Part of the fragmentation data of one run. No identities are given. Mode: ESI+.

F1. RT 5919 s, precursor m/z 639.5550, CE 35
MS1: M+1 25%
(188.843,5%), (261.197,5%), (289.099,4%), (315.286,3%), (359.115,4%), (369.231,10%), (371.444,20%), (385.433,5%), (387.250,15%), (389.219,89%),
(407.059,27%), (444.272,5%), (487.421,13%), (508.254,3%), (525.662,5%), (543.277,7%), (551.280,5%), (551.974,6%), (562.464,3%), (576.730,7%),
(579.401,6%), (583.045,4%), (590.422,8%), (593.433,6%), (603.641,4%), (611.539,37%), (621.425,100%), (622.311,22%), (623.133,4%)

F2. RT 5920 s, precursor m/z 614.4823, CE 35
(265.163,3%), (271.124,3%), (314.962,12%), (359.277,5%), (366.833,4%), (381.379,5%), (415.416,4%), (443.355,4%), (479.258,7%), (553.463,5%),
(579.149,8%), (587.758,3%), (596.601,18%), (597.331,100%), (598.030,3%), (604.724,4%)

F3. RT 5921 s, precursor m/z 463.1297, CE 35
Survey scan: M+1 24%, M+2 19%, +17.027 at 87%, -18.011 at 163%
(149.069,6%), (195.064,4%), (207.065,5%), (223.042,7%), (237.269,5%), (267.837,5%), (281.352,3%), (296.807,20%), (311.144,4%), (313.339,4%),
(357.419,3%), (361.193,5%), (371.095,32%), (375.025,3%), (387.448,4%), (391.291,8%), (394.785,10%), (417.225,5%), (427.202,5%), (429.279,7%),
(431.453,6%), (444.982,100%), (463.130,5%)

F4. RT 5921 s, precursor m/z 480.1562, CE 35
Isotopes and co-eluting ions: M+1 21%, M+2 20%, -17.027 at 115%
(181.083,29%), (204.869,14%), (208.106,4%), (211.036,10%), (212.995,7%), (225.277,5%), (293.235,11%), (296.864,26%), (300.865,22%), (327.208,10%),
(344.937,6%), (348.294,5%), (371.145,71%), (375.840,10%), (383.721,4%), (391.386,14%), (395.252,14%), (399.017,22%), (404.160,12%), (413.126,13%),
(422.086,4%), (430.145,6%), (431.075,38%), (434.947,19%), (436.308,35%), (443.193,54%), (444.413,10%), (445.363,32%), (446.384,7%), (453.522,21%),
(461.378,100%), (463.367,94%)

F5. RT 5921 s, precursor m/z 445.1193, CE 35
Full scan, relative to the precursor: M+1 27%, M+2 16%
(341.109,6%), (342.105,8%), (429.024,79%), (430.054,100%)

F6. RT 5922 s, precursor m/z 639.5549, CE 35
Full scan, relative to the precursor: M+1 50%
(209.129,3%), (247.162,3%), (273.109,3%), (354.336,12%), (359.250,6%), (371.363,6%), (373.339,9%), (383.380,9%), (387.377,12%), (389.275,100%),
(390.153,9%), (406.956,39%), (435.352,4%), (439.454,6%), (459.409,7%), (487.103,3%), (495.366,4%), (545.441,4%), (551.436,4%), (557.405,4%),
(559.791,6%), (576.751,5%), (593.371,6%), (603.009,3%), (611.561,29%), (621.458,80%), (622.387,26%)

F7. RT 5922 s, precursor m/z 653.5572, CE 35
(215.098,6%), (296.056,4%), (318.797,3%), (371.372,12%), (383.312,13%), (387.202,5%), (389.209,9%), (399.456,5%), (401.243,11%), (403.255,14%),
(415.390,13%), (417.672,4%), (419.165,6%), (425.362,5%), (431.511,4%), (439.421,10%), (441.241,3%), (443.537,18%), (453.187,10%), (470.470,6%),
(471.415,13%), (475.197,4%), (583.341,6%), (599.570,19%), (609.113,4%), (617.820,13%), (625.745,4%), (635.453,100%), (637.071,40%)

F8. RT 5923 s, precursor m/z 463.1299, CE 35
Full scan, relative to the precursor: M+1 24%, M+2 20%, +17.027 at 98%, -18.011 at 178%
(182.972,4%), (223.104,13%), (257.324,3%), (275.246,4%), (296.984,4%), (367.224,4%), (371.069,12%), (405.419,3%), (429.501,4%), (431.086,4%),
(445.076,100%)

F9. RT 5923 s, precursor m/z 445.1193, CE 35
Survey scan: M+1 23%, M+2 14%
(341.057,8%), (342.060,9%), (429.031,65%), (430.052,100%)

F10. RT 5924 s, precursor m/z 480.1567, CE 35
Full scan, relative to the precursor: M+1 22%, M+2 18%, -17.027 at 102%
(195.195,8%), (204.173,5%), (214.051,15%), (222.976,18%), (226.783,30%), (257.976,38%), (265.326,16%), (274.948,28%), (297.130,30%), (320.221,7%),
(321.874,24%), (330.672,14%), (361.303,4%), (397.107,18%), (406.891,18%), (417.415,5%), (423.391,8%), (427.221,11%), (432.458,63%), (435.179,28%),
(440.178,45%), (445.535,39%), (446.266,17%), (449.678,13%), (462.031,10%), (463.154,100%), (463.768,46%)

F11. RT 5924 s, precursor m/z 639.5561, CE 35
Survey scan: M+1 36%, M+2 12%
(243.164,3%), (294.123,18%), (341.408,16%), (368.981,5%), (371.389,14%), (389.282,91%), (407.036,33%), (445.197,3%), (463.214,5%), (505.596,9%),
(526.419,11%), (553.422,12%), (556.734,29%), (563.213,39%), (579.451,4%), (593.761,3%), (598.465,3%), (603.482,6%), (611.473,33%), (621.519,100%),
(622.566,14%)

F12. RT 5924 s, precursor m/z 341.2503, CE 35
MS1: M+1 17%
(169.077,5%), (211.089,3%), (247.017,3%), (323.272,100%), (325.058,73%), (326.068,22%)

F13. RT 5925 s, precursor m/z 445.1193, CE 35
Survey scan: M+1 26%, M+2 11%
(341.060,4%), (342.095,10%), (428.448,3%), (429.082,38%), (430.086,100%)

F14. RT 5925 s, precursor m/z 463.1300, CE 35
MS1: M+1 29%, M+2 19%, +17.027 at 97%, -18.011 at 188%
(132.854,13%), (135.037,10%), (162.208,9%), (185.004,12%), (191.034,28%), (212.972,24%), (224.111,7%), (236.126,9%), (236.793,9%), (240.943,13%),
(263.057,19%), (306.714,13%), (307.999,11%), (316.165,26%), (325.275,9%), (347.118,14%), (357.705,8%), (361.380,12%), (365.364,18%), (375.194,16%),
(385.360,17%), (388.256,21%), (393.357,9%), (396.711,17%), (401.202,7%), (406.970,26%), (411.158,17%), (415.092,24%), (415.721,12%), (418.054,20%),
(427.347,9%), (428.292,17%), (429.196,11%), (437.728,13%), (445.424,100%), (446.387,23%)

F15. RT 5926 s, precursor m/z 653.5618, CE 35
(219.080,5%), (265.276,18%), (326.938,8%), (339.392,4%), (357.237,6%), (371.298,7%), (383.206,17%), (385.316,7%), (387.370,5%), (389.269,12%),
(403.221,13%), (405.483,5%), (415.039,7%), (429.840,6%), (431.393,8%), (443.425,19%), (445.903,4%), (449.506,7%), (457.075,8%), (471.707,5%),
(497.279,9%), (523.695,4%), (527.977,4%), (549.023,8%), (563.488,7%), (567.612,5%), (583.478,15%), (592.398,6%), (599.382,4%), (610.707,4%),
(611.662,10%), (612.439,5%), (618.555,8%), (635.409,100%), (636.418,5%), (637.126,19%)

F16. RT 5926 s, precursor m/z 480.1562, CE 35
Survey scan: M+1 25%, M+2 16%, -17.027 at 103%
(224.254,11%), (271.993,27%), (278.309,35%), (338.268,5%), (367.206,12%), (418.750,35%), (440.314,27%), (462.884,56%), (463.560,100%)

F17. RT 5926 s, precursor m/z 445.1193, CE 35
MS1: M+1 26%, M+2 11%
(341.269,3%), (343.161,9%), (428.256,4%), (429.045,5%), (429.997,19%), (431.005,100%)

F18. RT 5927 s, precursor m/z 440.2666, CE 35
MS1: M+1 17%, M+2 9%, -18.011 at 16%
(130.912,6%), (132.977,10%), (137.182,5%), (139.014,15%), (143.048,10%), (154.826,5%), (161.033,10%), (175.007,12%), (211.026,8%), (217.271,5%),
(220.806,3%), (225.200,5%), (230.845,6%), (252.818,7%), (277.184,7%), (339.398,9%), (340.031,5%), (341.145,5%), (346.197,8%), (353.055,32%),
(355.161,11%), (357.261,30%), (369.198,7%), (373.142,5%), (386.788,6%), (391.421,8%), (394.285,26%), (395.977,3%), (397.196,7%), (398.388,7%),
(399.176,7%), (408.454,12%), (411.169,3%), (421.061,14%), (422.109,100%), (423.103,10%)

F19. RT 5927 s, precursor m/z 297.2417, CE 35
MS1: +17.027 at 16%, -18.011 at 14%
(139.099,5%), (197.037,10%), (221.124,4%), (239.179,19%), (253.122,3%), (261.184,4%), (279.131,100%), (281.054,14%)

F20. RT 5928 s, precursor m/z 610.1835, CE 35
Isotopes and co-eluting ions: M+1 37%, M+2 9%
(220.940,4%), (267.113,12%), (281.225,15%), (355.048,100%), (371.151,4%), (415.146,4%), (576.936,4%), (591.586,9%), (592.623,6%)

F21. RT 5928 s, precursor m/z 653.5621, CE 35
(191.076,5%), (201.049,3%), (313.290,6%), (327.185,3%), (333.188,3%), (341.170,6%), (357.295,6%), (383.370,32%), (389.427,3%), (401.151,11%),
(403.257,4%), (406.919,7%), (415.106,10%), (425.355,9%), (439.279,13%), (447.739,4%), (467.529,4%), (475.181,5%), (518.426,4%), (549.028,4%),
(559.034,4%), (583.149,9%), (612.134,8%), (635.510,100%), (636.998,34%)

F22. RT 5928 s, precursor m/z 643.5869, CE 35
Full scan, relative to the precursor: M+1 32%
(223.946,5%), (321.150,5%), (446.026,11%), (447.109,3%), (473.577,6%), (476.046,7%), (486.525,3%), (496.438,5%), (523.219,16%), (528.771,5%),
(547.335,10%), (583.204,8%), (595.431,10%), (597.958,5%), (602.496,7%), (608.087,9%), (613.120,12%), (626.569,9%), (627.226,100%)

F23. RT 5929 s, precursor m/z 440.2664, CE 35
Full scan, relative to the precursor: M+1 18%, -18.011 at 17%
(141.932,4%), (167.043,7%), (185.094,8%), (187.792,11%), (211.146,18%), (228.838,4%), (241.300,7%), (245.095,3%), (258.950,12%), (267.022,3%),
(272.742,9%), (284.901,5%), (287.106,7%), (294.990,9%), (311.053,3%), (341.190,3%), (346.245,3%), (373.427,13%), (386.918,28%), (391.177,23%),
(395.299,7%), (404.749,18%), (421.184,15%), (422.196,100%), (425.235,8%)

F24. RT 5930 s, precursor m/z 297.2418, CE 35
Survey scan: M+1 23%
(139.146,3%), (196.987,10%), (239.139,16%), (253.202,4%), (261.235,3%), (279.115,100%), (281.202,9%)

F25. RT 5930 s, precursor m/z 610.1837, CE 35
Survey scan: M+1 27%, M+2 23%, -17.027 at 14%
(238.219,6%), (267.026,34%), (281.086,11%), (325.121,5%), (341.216,4%), (355.160,100%), (357.891,8%), (371.050,9%), (415.089,10%), (470.354,4%),
(506.420,7%), (507.373,5%), (539.054,5%), (548.708,6%), (560.340,4%), (568.022,4%), (569.139,3%), (576.816,8%), (586.317,10%), (591.579,29%),
(593.298,10%)

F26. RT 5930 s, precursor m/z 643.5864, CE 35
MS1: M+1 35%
(408.670,6%), (459.285,5%), (499.287,13%), (523.220,11%), (535.226,7%), (557.170,3%), (576.729,4%), (588.932,7%), (598.153,8%), (599.719,4%),
(625.666,11%), (627.093,100%)

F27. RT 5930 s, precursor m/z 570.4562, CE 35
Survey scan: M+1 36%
(306.858,4%), (330.921,6%), (371.250,7%), (470.507,3%), (503.246,3%), (511.215,5%), (526.195,6%), (551.763,5%), (553.276,100%), (555.243,4%)

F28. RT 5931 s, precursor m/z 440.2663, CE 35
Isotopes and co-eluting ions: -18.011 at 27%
(146.930,19%), (157.042,8%), (163.178,16%), (169.136,16%), (199.129,13%), (211.029,9%), (226.107,9%), (233.143,26%), (245.167,9%), (247.072,14%),
(263.080,21%), (273.168,11%), (281.281,15%), (307.941,13%), (339.394,37%), (351.248,12%), (353.384,28%), (360.866,9%), (366.857,37%), (370.271,18%),
(371.916,11%), (373.029,16%), (380.093,19%), (384.151,15%), (386.777,36%), (391.275,19%), (398.455,23%), (399.090,9%), (405.126,45%), (408.214,19%),
(409.419,10%), (412.179,13%), (414.959,19%), (422.394,100%), (425.306,13%), (432.075,16%)

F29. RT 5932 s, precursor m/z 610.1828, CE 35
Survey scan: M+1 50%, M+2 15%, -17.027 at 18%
(267.105,12%), (281.016,8%), (284.827,9%), (355.018,100%), (425.112,4%), (451.480,7%), (489.225,4%), (507.086,5%), (521.842,3%), (537.574,3%),
(576.875,4%), (591.611,22%)

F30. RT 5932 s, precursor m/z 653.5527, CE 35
(215.213,9%), (265.241,11%), (327.061,3%), (341.026,4%), (350.981,5%), (368.660,3%), (369.376,4%), (371.145,8%), (383.394,42%), (387.185,5%),
(401.382,19%), (403.428,13%), (407.071,12%), (413.357,8%), (425.140,4%), (439.419,17%), (468.804,4%), (484.994,7%), (493.390,3%), (523.478,5%),
(537.808,10%), (548.998,5%), (582.594,6%), (583.343,7%), (597.304,10%), (599.406,30%), (604.516,6%), (612.080,10%), (635.451,100%), (636.993,17%),
(639.878,8%)

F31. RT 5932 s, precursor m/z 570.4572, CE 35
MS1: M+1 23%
(353.135,4%), (371.012,10%), (534.898,5%), (539.200,6%), (553.462,100%)

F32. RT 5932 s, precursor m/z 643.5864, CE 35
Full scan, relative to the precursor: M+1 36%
(249.078,8%), (295.043,14%), (390.217,10%), (391.016,9%), (391.928,7%), (397.312,5%), (412.686,7%), (421.166,33%), (526.133,5%), (572.325,11%),
(581.158,12%), (586.454,8%), (595.377,56%), (596.485,11%), (599.000,24%), (612.936,4%), (615.165,5%), (627.093,100%)

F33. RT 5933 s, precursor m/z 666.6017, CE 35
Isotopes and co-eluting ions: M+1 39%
(269.170,5%), (272.872,24%), (297.051,20%), (321.096,15%), (404.817,8%), (470.356,6%), (535.843,18%), (550.045,10%), (574.211,13%), (582.728,26%),
(585.392,6%), (589.346,34%), (599.471,28%), (610.114,9%), (617.632,57%), (623.560,11%), (625.474,46%), (630.927,36%), (648.324,100%), (649.365,23%)

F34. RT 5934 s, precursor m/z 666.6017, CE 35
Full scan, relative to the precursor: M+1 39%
(204.884,3%), (209.084,3%), (310.168,4%), (387.190,4%), (415.017,4%), (430.779,4%), (445.310,4%), (459.469,3%), (509.033,8%), (528.630,4%),
(530.702,5%), (551.416,4%), (573.303,4%), (588.099,8%), (604.694,4%), (607.369,5%), (621.719,4%), (623.594,9%), (626.472,52%), (640.243,5%),
(643.049,5%), (649.498,100%), (650.303,7%)

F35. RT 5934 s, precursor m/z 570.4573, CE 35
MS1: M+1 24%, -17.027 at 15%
(265.028,7%), (352.913,3%), (371.205,14%), (435.077,5%), (552.310,12%), (553.271,100%)

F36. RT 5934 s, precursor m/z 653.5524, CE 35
(189.140,4%), (201.254,10%), (356.239,6%), (373.134,4%), (383.140,11%), (385.360,4%), (387.272,4%), (389.282,11%), (401.228,15%), (406.862,14%),
(412.665,4%), (431.164,5%), (439.332,10%), (443.314,17%), (445.515,7%), (457.267,4%), (471.464,7%), (489.444,3%), (527.072,4%), (541.206,7%),
(583.423,5%), (597.697,11%), (599.593,11%), (611.982,26%), (617.441,6%), (629.995,5%), (635.634,100%), (636.962,10%), (646.222,18%)

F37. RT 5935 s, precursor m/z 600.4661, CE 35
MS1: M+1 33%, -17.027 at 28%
(301.158,5%), (479.196,14%), (582.281,13%), (583.376,100%)

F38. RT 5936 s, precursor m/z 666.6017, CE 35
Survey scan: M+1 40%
(323.951,21%), (383.273,3%), (410.246,5%), (413.397,7%), (478.252,13%), (486.805,8%), (493.158,11%), (494.386,37%), (504.250,12%), (530.131,10%),
(578.745,19%), (579.643,16%), (582.376,3%), (585.309,42%), (599.583,5%), (606.893,15%), (615.027,13%), (617.714,4%), (620.171,5%), (621.486,8%),
(622.242,16%), (624.908,7%), (625.515,5%), (630.618,7%), (648.244,36%), (649.741,100%), (652.066,30%)

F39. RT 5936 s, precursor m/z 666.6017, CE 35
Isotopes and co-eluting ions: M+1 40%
(219.861,4%), (363.671,11%), (371.887,3%), (383.375,11%), (389.193,5%), (414.979,7%), (429.064,4%), (437.183,11%), (441.357,6%), (448.990,7%),
(457.424,4%), (485.264,5%), (491.361,6%), (493.341,5%), (494.043,15%), (541.364,9%), (549.677,19%), (573.449,9%), (597.125,4%), (621.398,10%),
(626.255,100%), (639.486,6%), (643.524,6%), (648.582,24%), (649.368,36%), (650.641,17%)

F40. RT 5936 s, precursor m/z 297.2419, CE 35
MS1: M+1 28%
(168.977,3%), (197.128,9%), (211.014,4%), (239.156,19%), (261.165,3%), (279.221,100%)

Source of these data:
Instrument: LTQ-FT (Thermo Fisher Scientific)
Sample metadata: a blank or control run
Project: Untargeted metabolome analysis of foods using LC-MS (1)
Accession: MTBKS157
